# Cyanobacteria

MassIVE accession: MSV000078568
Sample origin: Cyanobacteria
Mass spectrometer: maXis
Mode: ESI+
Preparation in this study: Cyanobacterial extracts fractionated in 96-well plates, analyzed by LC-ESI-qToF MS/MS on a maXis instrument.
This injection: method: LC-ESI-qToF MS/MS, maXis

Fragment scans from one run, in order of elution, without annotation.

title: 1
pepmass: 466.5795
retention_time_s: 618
mz_values: [90.972,118.994,214.254,226.958,252.874,349.828,358.154,382.175,397.272,421.073,427.281,428.278,463.381,463.784]
intensity_values: [457,476,523,580,580,485,447,637,533,476,999,733,466,495]

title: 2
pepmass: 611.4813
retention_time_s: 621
mz_values: [158.964,182.021,220.938,226.950,236.135,252.891,273.206,299.060,336.928,372.835,514.870,520.749,566.803,608.658]
intensity_values: [356,331,281,999,381,331,275,275,331,262,268,262,318,481]

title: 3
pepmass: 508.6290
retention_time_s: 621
mz_values: [204.035,243.942,270.307,282.323,306.876,306.901,315.680,351.212,400.136,439.151,465.330,506.338,506.474,506.568]
intensity_values: [569,638,888,708,624,999,666,735,583,735,722,610,652,735]

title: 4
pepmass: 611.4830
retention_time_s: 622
mz_values: [158.963,172.120,226.950,243.172,288.911,355.075,368.371,404.917,442.909,456.843,563.792,608.946,609.288,609.961]
intensity_values: [504,532,999,504,394,404,449,587,477,449,422,514,385,459]

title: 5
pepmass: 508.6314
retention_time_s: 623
mz_values: [184.905,201.981,226.957,244.835,304.886,306.896,314.846,371.160,423.816,426.713,468.305,493.577,503.240,505.524]
intensity_values: [328,352,328,328,336,999,384,887,352,416,328,336,464,336]

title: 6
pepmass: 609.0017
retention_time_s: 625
mz_values: [133.003,184.891,185.135,226.949,263.129,272.196,297.997,336.908,385.319,475.121,552.569,582.334,600.409,606.375]
intensity_values: [623,597,571,999,675,700,636,714,714,636,584,649,623,753]

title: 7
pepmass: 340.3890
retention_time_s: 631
mz_values: [135.114,163.078,177.164,184.889,194.851,226.950,233.218,265.248,289.213,301.077,303.329,307.192,321.320,338.343]
intensity_values: [197,197,197,188,188,184,184,206,210,184,245,219,320,999]

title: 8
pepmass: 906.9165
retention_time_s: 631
mz_values: [158.961,226.950,294.940,296.954,358.923,362.925,430.915,498.892,521.163,702.871,770.858,838.825,903.537,904.572]
intensity_values: [139,999,109,102,102,222,109,213,109,124,130,102,100,115]

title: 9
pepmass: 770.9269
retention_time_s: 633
mz_values: [158.965,226.953,294.940,329.752,362.929,430.912,474.985,498.894,564.705,566.890,632.422,634.859,634.957,767.509]
intensity_values: [298,999,158,131,291,314,113,357,117,230,125,150,113,113]

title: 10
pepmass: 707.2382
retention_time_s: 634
mz_values: [155.027,168.018,214.246,226.951,301.188,362.921,371.156,434.882,473.910,494.565,504.374,557.313,575.132,704.267]
intensity_values: [385,614,418,835,385,401,598,377,368,999,360,450,516,442]

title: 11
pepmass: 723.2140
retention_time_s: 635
mz_values: [158.961,226.949,269.238,311.302,430.910,456.833,486.852,523.821,652.779,654.483,685.437,691.936,719.492,721.492]
intensity_values: [309,844,294,389,375,353,301,294,294,338,999,294,551,734]

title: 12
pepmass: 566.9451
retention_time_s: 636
mz_values: [158.963,159.970,226.951,227.957,252.882,268.304,294.941,362.926,373.332,378.731,430.917,498.917,533.843,564.296]
intensity_values: [539,122,999,112,91,85,157,508,95,93,208,93,87,101]

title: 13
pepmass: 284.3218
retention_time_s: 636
mz_values: [149.062,172.102,212.200,217.791,250.042]
intensity_values: [999,802,660,784,874]

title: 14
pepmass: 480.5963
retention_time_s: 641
mz_values: [138.129,148.837,163.100,173.999,174.933,242.266,279.158,284.343,371.170,434.767,441.291,444.313,461.752,464.505]
intensity_values: [882,705,744,843,764,744,705,999,784,999,803,901,862,725]

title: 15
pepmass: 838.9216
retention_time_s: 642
mz_values: [158.959,226.951,227.957,228.956,362.928,402.799,430.914,498.893,566.886,634.874,673.897,702.863,770.847,836.096]
intensity_values: [247,999,82,172,263,84,141,95,289,133,86,245,219,99]

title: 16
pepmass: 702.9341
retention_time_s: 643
mz_values: [158.963,226.951,294.936,362.927,363.935,430.915,431.914,432.919,498.902,566.885,634.890,698.984,699.491,701.424]
intensity_values: [175,448,80,134,51,999,92,57,338,141,48,61,51,45]

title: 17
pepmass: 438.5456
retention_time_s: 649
mz_values: [158.962,184.889,226.951,242.283,285.977,286.866,329.134,369.083,371.166,372.172,383.284,406.216,436.333,436.370]
intensity_values: [504,447,523,590,466,495,485,485,999,733,504,533,457,733]

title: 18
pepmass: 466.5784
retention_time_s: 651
mz_values: [138.123,144.029,184.885,214.249,226.952,242.296,243.946,264.139,352.805,353.261,358.163,398.988,430.910,451.764]
intensity_values: [272,248,448,285,999,363,285,266,236,291,297,254,254,291]

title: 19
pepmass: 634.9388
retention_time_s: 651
mz_values: [158.964,226.952,320.822,337.181,362.923,363.934,430.921,483.525,496.871,498.908,499.905,629.444,631.450,633.427]
intensity_values: [456,999,76,76,440,80,295,79,82,115,80,77,128,221]

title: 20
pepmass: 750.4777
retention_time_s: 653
mz_values: [152.144,226.948,232.936,301.178,320.856,430.919,653.302,693.349,709.381,710.383,711.378,712.380,712.499,713.404]
intensity_values: [83,135,87,87,88,135,83,115,999,433,295,267,134,115]

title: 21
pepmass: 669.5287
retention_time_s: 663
mz_values: [137.055,158.962,226.951,227.955,249.954,283.270,349.210,362.927,430.913,478.770,498.894,626.516,628.435,667.519]
intensity_values: [207,425,999,219,172,324,176,382,422,191,254,191,238,187]

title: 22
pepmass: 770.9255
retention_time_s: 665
mz_values: [113.131,158.963,180.021,226.951,233.173,238.906,362.920,430.766,430.908,498.902,499.912,566.887,634.876,702.873]
intensity_values: [88,230,129,999,117,90,343,99,360,360,109,206,167,145]

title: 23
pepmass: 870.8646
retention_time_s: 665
mz_values: [158.966,226.953,242.929,243.942,249.071,256.133,362.934,430.911,480.546,498.905,703.786,728.841,760.747,868.592]
intensity_values: [93,999,99,105,93,93,159,258,193,135,95,93,95,111]

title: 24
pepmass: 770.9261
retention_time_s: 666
mz_values: [147.115,158.961,226.951,227.953,238.190,362.928,430.912,498.900,566.888,566.966,598.892,634.879,643.466,703.878]
intensity_values: [100,210,999,128,100,479,397,387,383,100,110,183,106,149]

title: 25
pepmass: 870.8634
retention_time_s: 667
mz_values: [158.961,226.948,362.921,368.347,430.918,447.889,498.906,566.894,624.874,634.884,649.346,734.612,867.575,868.580]
intensity_values: [236,999,172,94,144,92,260,134,94,152,106,112,116,120]

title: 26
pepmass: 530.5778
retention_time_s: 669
mz_values: [159.004,179.171,227.006,228.006,317.355,324.927,363.020,448.903,483.111,485.073,485.709,489.181,527.452,528.671]
intensity_values: [189,163,999,149,136,173,133,183,143,156,149,163,206,249]

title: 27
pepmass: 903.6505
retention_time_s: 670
mz_values: [159.000,227.007,227.049,295.013,318.142,359.025,363.014,431.020,575.399,592.962,635.031,703.043,771.043,805.059]
intensity_values: [224,999,126,179,120,126,308,268,137,146,272,248,317,124]

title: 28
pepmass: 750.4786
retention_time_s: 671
mz_values: [159.041,227.061,227.098,495.532,499.137,635.187,679.756,680.772,695.678,709.720,710.727,711.724,712.725,748.200]
intensity_values: [219,238,112,120,161,143,426,132,122,999,472,718,205,112]

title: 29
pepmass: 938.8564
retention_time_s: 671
mz_values: [121.045,159.041,227.060,431.125,508.865,522.894,594.096,635.183,703.206,847.983,848.998,935.031,936.026,937.012]
intensity_values: [117,147,999,113,111,119,111,156,129,207,149,186,282,176]

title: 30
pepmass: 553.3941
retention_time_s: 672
mz_values: [226.988,245.928,287.261,295.027,319.746,441.327,497.401,498.404,500.409,508.671,509.662,550.506,550.759,551.756]
intensity_values: [65,61,72,63,66,93,999,310,65,285,208,58,155,199]

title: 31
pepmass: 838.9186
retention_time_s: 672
mz_values: [86.947,159.001,175.190,227.005,235.195,295.009,363.016,431.019,499.035,567.020,635.029,703.033,771.071,772.075]
intensity_values: [86,192,99,999,86,133,182,160,140,326,212,415,94,91]

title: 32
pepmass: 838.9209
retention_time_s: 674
mz_values: [158.960,169.198,226.951,291.204,294.941,362.928,430.909,498.896,566.889,634.878,635.881,698.470,702.863,809.677]
intensity_values: [170,122,999,133,102,193,278,114,323,153,116,102,394,108]

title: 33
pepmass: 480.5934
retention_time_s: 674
mz_values: [158.962,226.260,226.948,240.280,242.922,254.302,281.306,312.215,371.164,441.305,442.297,456.820,464.530,478.692]
intensity_values: [688,567,634,621,594,553,540,526,540,999,486,553,742,688]

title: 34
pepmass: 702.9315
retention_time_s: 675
mz_values: [159.002,227.006,228.007,363.015,431.018,432.023,499.021,567.025,635.029,669.625,670.136,698.656,699.645,700.692]
intensity_values: [190,642,59,270,999,146,419,355,121,70,101,67,74,53]

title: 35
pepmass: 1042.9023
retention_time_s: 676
mz_values: [159.002,227.005,295.007,363.015,365.021,431.012,531.654,567.029,703.035,771.042,839.038,907.046,908.052,975.048]
intensity_values: [286,999,139,398,133,448,139,156,294,183,166,318,187,145]

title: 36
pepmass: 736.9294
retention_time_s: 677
mz_values: [124.058,159.004,227.005,286.683,295.007,363.013,385.464,420.970,431.016,455.437,499.025,567.028,669.578,703.013]
intensity_values: [88,290,999,88,332,236,88,112,269,98,224,283,96,100]

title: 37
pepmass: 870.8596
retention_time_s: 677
mz_values: [159.005,226.769,227.004,229.022,295.021,363.015,431.020,488.924,567.017,592.937,608.877,703.042,704.037,867.743]
intensity_values: [151,157,999,129,185,225,325,95,144,98,95,131,95,115]

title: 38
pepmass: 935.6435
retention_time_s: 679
mz_values: [227.060,363.103,431.118,448.432,477.493,493.455,499.143,504.491,521.504,534.516,579.531,635.177,847.974,934.029]
intensity_values: [981,245,317,265,260,201,422,265,250,371,488,488,241,999]

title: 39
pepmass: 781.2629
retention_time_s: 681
mz_values: [91.047,107.144,159.041,160.038,227.062,237.029,261.308,307.248,309.048,431.125,579.138,644.427,713.372,778.948]
intensity_values: [284,407,327,290,999,302,327,308,284,456,327,401,327,339]

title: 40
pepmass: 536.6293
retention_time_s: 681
mz_values: [183.070,184.999,227.063,268.240,337.085,347.964,433.265,453.343,491.934,520.847,533.520,533.579,534.811,534.852]
intensity_values: [491,339,373,440,398,347,339,356,390,381,474,381,347,999]

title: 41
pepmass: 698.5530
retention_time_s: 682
mz_values: [159.040,186.874,214.254,227.062,243.043,295.080,301.325,363.109,431.121,499.151,567.162,580.888,635.199,696.334]
intensity_values: [209,191,123,999,128,228,131,170,905,288,518,131,178,133]

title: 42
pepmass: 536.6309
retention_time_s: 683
mz_values: [109.129,111.070,162.983,257.322,269.036,337.014,386.333,402.054,431.033,451.924,504.519,533.708,533.980,534.688]
intensity_values: [655,688,899,521,521,732,555,610,544,566,710,754,999,577]

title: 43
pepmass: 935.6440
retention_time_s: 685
mz_values: [226.950,362.923,448.221,503.243,504.244,534.230,534.258,535.267,540.344,552.228,579.259,580.263,608.252,933.568]
intensity_values: [662,411,361,532,680,650,949,414,541,367,999,609,387,476]

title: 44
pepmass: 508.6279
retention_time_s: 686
mz_values: [219.176,226.949,242.917,256.262,256.294,257.265,270.313,284.291,285.297,324.886,326.335,372.167,390.717,506.558]
intensity_values: [398,736,398,626,702,643,999,609,398,440,567,465,508,559]

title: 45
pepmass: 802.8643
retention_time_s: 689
mz_values: [204.251,226.950,294.946,346.240,362.928,430.910,451.339,498.901,566.884,567.946,634.864,735.646,770.870,771.050]
intensity_values: [96,999,96,111,339,224,107,275,100,123,111,98,178,113]

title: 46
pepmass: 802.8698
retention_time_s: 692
mz_values: [136.147,159.001,227.006,287.243,327.984,361.266,363.010,399.355,431.016,499.030,500.038,553.554,567.039,800.812]
intensity_values: [93,178,999,97,91,107,167,95,202,246,107,95,140,116]

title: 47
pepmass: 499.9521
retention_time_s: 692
mz_values: [79.904,90.997,158.999,227.005,227.067,228.008,233.175,295.008,363.010,364.025,431.012,496.698,497.445,497.943]
intensity_values: [75,106,192,999,75,75,69,143,210,80,111,145,90,78]

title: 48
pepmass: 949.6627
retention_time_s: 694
mz_values: [158.967,226.951,362.926,503.243,504.249,517.257,534.258,535.246,536.268,593.274,594.279,652.285,707.307,708.304]
intensity_values: [406,558,361,999,878,468,993,691,427,819,347,479,410,343]

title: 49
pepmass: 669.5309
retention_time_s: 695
mz_values: [158.967,191.031,226.951,242.918,294.940,362.926,383.058,396.827,430.914,498.901,566.881,664.423,666.177,666.424]
intensity_values: [185,137,999,128,151,622,121,121,787,192,181,126,153,171]

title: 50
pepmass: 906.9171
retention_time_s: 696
mz_values: [159.001,227.006,295.012,363.016,431.017,531.364,532.370,591.402,592.408,635.029,703.032,771.040,903.776,904.782]
intensity_values: [221,999,202,271,541,202,186,447,311,226,183,273,265,353]

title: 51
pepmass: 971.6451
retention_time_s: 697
mz_values: [159.003,227.004,229.014,295.008,363.017,431.021,499.011,567.043,571.391,703.035,839.030,840.047,846.240,969.959]
intensity_values: [326,999,136,194,306,252,245,152,152,312,156,219,125,127]

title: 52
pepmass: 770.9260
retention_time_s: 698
mz_values: [159.001,170.859,227.005,228.008,229.015,303.982,363.013,406.345,430.965,431.020,432.007,499.023,567.024,635.024]
intensity_values: [264,88,999,127,127,86,254,91,88,226,95,451,472,145]

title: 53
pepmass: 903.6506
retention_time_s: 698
mz_values: [227.006,363.011,531.365,559.371,567.025,591.406,592.405,635.026,703.033,771.042,839.050,883.749,884.741,901.762]
intensity_values: [999,348,284,237,184,435,348,312,224,240,173,182,194,403]

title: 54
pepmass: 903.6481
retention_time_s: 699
mz_values: [158.964,226.951,362.924,430.912,459.213,498.904,503.243,531.236,532.250,591.258,770.855,851.515,884.537,901.546]
intensity_values: [288,999,450,350,234,275,292,402,252,937,273,240,300,874]

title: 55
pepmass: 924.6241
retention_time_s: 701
mz_values: [226.952,227.948,243.952,312.017,362.924,416.385,417.387,430.917,437.874,498.909,533.258,535.204,540.267,922.007]
intensity_values: [999,183,227,187,424,395,179,238,216,209,183,271,227,384]

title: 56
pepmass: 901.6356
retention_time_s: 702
mz_values: [226.951,362.926,394.406,430.914,508.580,531.236,591.264,592.259,823.509,851.519,852.514,883.534,884.537,885.557]
intensity_values: [999,343,233,192,233,261,789,360,194,296,250,464,434,268]

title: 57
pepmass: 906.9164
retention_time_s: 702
mz_values: [158.959,226.949,362.924,430.912,515.242,566.889,591.261,592.260,634.875,770.852,886.547,902.552,903.559,904.560]
intensity_values: [176,999,408,579,138,228,560,235,242,402,246,298,593,472]

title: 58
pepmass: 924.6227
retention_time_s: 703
mz_values: [158.964,184.016,226.951,228.957,352.897,394.399,430.907,537.241,651.849,865.520,891.492,905.580,921.992,923.015]
intensity_values: [488,337,999,313,313,337,373,421,337,331,403,415,734,343]

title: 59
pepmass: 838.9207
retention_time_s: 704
mz_values: [158.963,226.951,295.949,362.926,430.915,498.909,543.430,566.890,567.890,568.887,634.871,664.472,702.868,770.859]
intensity_values: [140,999,110,152,340,103,81,359,140,87,113,102,337,118]

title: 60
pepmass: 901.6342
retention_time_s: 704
mz_values: [158.963,226.953,362.923,430.916,503.248,591.255,592.262,770.841,823.520,825.531,851.518,883.537,884.542,885.555]
intensity_values: [473,918,456,498,364,999,491,381,618,431,590,660,452,480]

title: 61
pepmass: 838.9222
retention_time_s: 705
mz_values: [158.962,203.814,226.951,294.944,362.927,364.238,430.912,498.907,566.891,567.898,634.886,635.886,702.861,770.859]
intensity_values: [155,51,999,101,116,49,153,132,155,68,197,48,202,103]

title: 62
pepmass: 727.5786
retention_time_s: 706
mz_values: [226.953,250.887,252.883,257.225,294.919,404.910,406.758,430.927,456.302,458.916,522.826,566.901,685.435,686.447]
intensity_values: [391,225,205,174,201,201,170,371,182,170,174,170,999,340]

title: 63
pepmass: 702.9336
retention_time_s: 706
mz_values: [158.963,226.952,362.922,430.914,431.920,432.917,498.901,566.889,567.894,634.875,698.982,699.493]
intensity_values: [125,371,332,999,76,64,154,219,45,58,44,178]

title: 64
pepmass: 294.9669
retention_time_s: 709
mz_values: [63.060,109.063,123.909,144.110,146.905,158.964,160.131,160.965,193.025,226.952,227.958,258.896,293.174,293.242]
intensity_values: [49,47,48,46,48,999,129,81,48,716,107,49,89,118]

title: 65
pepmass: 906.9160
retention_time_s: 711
mz_values: [158.966,226.951,362.927,430.912,498.905,566.893,591.262,592.263,634.880,702.868,770.848,838.847,903.565,904.569]
intensity_values: [192,999,666,276,468,200,233,227,423,365,521,154,227,219]

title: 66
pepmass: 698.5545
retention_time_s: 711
mz_values: [68.944,77.039,158.964,226.949,227.968,294.943,362.929,396.801,430.915,498.901,556.689,566.889,692.851,696.453]
intensity_values: [76,71,191,999,60,116,279,60,283,69,62,403,64,70]

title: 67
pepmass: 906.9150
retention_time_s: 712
mz_values: [226.953,294.937,362.929,430.912,498.903,566.887,591.265,634.877,702.870,770.851,838.841,902.547,903.562,904.566]
intensity_values: [999,98,231,178,192,120,92,285,162,189,134,85,198,165]

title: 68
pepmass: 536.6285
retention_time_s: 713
mz_values: [158.960,159.967,226.951,232.900,282.319,318.276,453.801,464.432,472.906,492.534,521.597,533.316,533.355,534.452]
intensity_values: [524,631,666,512,654,535,999,535,512,547,547,535,785,559]

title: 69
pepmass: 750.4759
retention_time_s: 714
mz_values: [158.965,226.951,453.164,498.900,584.879,693.344,696.345,709.375,710.383,711.375,712.387,713.378,747.583,747.846]
intensity_values: [76,199,82,118,89,144,74,999,631,684,268,138,79,99]

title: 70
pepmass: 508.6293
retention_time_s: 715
mz_values: [226.953,256.267,284.287,286.064,311.185,321.239,326.334,371.158,397.239,397.986,439.158,453.786,480.508,506.533]
intensity_values: [888,999,455,466,511,489,500,888,511,566,633,500,511,677]

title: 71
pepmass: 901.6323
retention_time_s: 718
mz_values: [226.951,227.955,294.939,362.925,430.913,498.905,566.887,634.889,702.863,770.853,771.866,838.846,899.498,899.580]
intensity_values: [999,148,232,436,323,209,167,294,421,545,177,331,142,188]

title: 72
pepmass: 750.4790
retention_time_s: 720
mz_values: [693.350,709.381,710.386,711.382,712.386,713.386]
intensity_values: [51,999,520,529,239,70]

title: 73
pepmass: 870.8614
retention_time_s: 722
mz_values: [158.964,226.951,265.964,362.922,377.096,430.909,498.901,566.882,594.274,598.857,672.865,702.876,768.881,830.299]
intensity_values: [120,999,105,201,95,472,188,238,105,99,97,134,99,151]

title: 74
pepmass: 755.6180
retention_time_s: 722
mz_values: [695.354,710.385,711.383,712.384,713.388]
intensity_values: [78,305,999,436,203]

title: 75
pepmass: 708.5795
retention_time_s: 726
mz_values: [383.138,439.199,440.202,495.263,496.263,497.267,551.324,552.326,553.331,607.386,608.388,663.450,664.456,665.456]
intensity_values: [59,262,61,999,301,90,575,217,67,192,87,579,353,82]

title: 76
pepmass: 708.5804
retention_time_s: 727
mz_values: [439.200,495.263,496.266,497.268,551.323,552.329,553.333,607.387,608.389,663.450,664.453,665.458,705.426,706.431]
intensity_values: [126,546,241,51,251,102,48,113,55,999,430,155,96,55]

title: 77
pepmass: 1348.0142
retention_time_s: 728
mz_values: [226.944,296.950,352.900,382.461,430.915,498.895,634.870,685.431,686.433,687.437,704.459,757.958,1187.770,1305.965]
intensity_values: [75,56,55,53,57,65,56,999,771,289,62,53,64,78]

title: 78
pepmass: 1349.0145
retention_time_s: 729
mz_values: [158.970,226.954,379.977,430.914,444.095,554.826,566.890,635.903,685.440,686.442,687.446,885.793,1228.779,1304.853]
intensity_values: [55,90,72,115,63,58,90,55,999,455,194,59,62,60]

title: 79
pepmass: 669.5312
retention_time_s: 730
mz_values: [158.963,226.951,294.942,311.297,362.927,430.921,488.862,498.904,566.885,634.877,666.905,667.311,667.351,667.491]
intensity_values: [108,999,115,65,304,406,74,105,83,79,65,86,63,71]

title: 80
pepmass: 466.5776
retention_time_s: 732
mz_values: [113.093,223.250,226.954,233.098,235.126,242.282,255.014,298.006,341.202,353.658,392.393,463.378,464.252,464.659]
intensity_values: [204,235,999,235,220,220,241,225,225,277,267,230,251,230]

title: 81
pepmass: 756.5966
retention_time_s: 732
mz_values: [191.031,216.920,226.951,318.236,333.951,362.929,566.892,624.845,685.437,686.433,711.378,712.384,713.387,753.420]
intensity_values: [81,116,163,118,85,152,110,112,235,291,570,999,415,228]

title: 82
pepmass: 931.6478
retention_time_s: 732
mz_values: [226.950,503.244,504.246,517.261,518.260,521.255,534.262,535.261,551.267,607.254,608.250,693.294,694.304,844.538]
intensity_values: [208,999,292,130,122,145,268,128,228,278,129,332,192,134]

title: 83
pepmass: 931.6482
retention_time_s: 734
mz_values: [226.949,502.226,503.243,504.245,517.261,518.243,534.253,551.258,552.267,607.254,621.275,693.289,694.290,844.562]
intensity_values: [217,221,999,324,195,134,316,474,213,295,153,559,150,143]

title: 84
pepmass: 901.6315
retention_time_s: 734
mz_values: [158.963,226.948,362.929,430.911,498.902,566.875,591.252,634.877,702.864,770.863,883.554,885.541,886.537,899.720]
intensity_values: [327,999,297,241,213,122,233,175,177,180,261,132,132,124]

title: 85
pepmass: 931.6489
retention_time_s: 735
mz_values: [227.003,503.363,504.367,517.382,518.393,534.384,551.395,552.403,607.406,621.418,693.459,694.461,844.747,845.751]
intensity_values: [198,999,258,188,108,189,310,270,167,160,325,183,171,147]

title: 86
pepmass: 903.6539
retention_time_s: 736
mz_values: [159.001,227.003,363.011,431.017,567.025,591.395,635.028,703.038,771.040,825.697,839.031,883.736,885.766,901.760]
intensity_values: [174,999,342,165,137,197,128,237,286,116,125,177,133,397]

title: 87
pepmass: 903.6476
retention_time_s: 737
mz_values: [159.040,227.058,363.100,365.119,431.115,567.157,606.575,635.186,703.203,771.222,839.254,885.967,901.168,901.983]
intensity_values: [265,999,351,195,315,171,130,231,459,207,158,138,136,399]

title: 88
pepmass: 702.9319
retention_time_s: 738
mz_values: [159.040,227.061,235.242,295.083,363.100,431.121,432.124,433.120,499.141,567.164,635.182,699.317,699.825,700.331]
intensity_values: [260,507,47,100,292,999,141,45,226,258,89,55,63,45]

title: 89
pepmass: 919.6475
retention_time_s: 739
mz_values: [227.060,244.055,295.076,363.105,492.444,503.492,567.162,635.174,719.170,832.955,833.951,873.984,901.984,902.976]
intensity_values: [999,146,207,252,146,174,211,213,148,259,165,152,257,170]

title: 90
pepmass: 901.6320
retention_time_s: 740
mz_values: [159.040,227.059,295.089,363.103,431.121,485.476,499.139,591.548,635.185,703.212,729.161,768.067,771.224,899.097]
intensity_values: [157,999,183,167,150,105,264,98,110,129,88,88,122,126]

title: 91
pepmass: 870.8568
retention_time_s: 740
mz_values: [159.040,227.061,295.072,363.100,431.120,432.129,437.399,499.147,529.062,567.156,703.217,704.227,839.242,867.979]
intensity_values: [177,999,120,544,367,106,108,137,108,224,190,108,110,130]
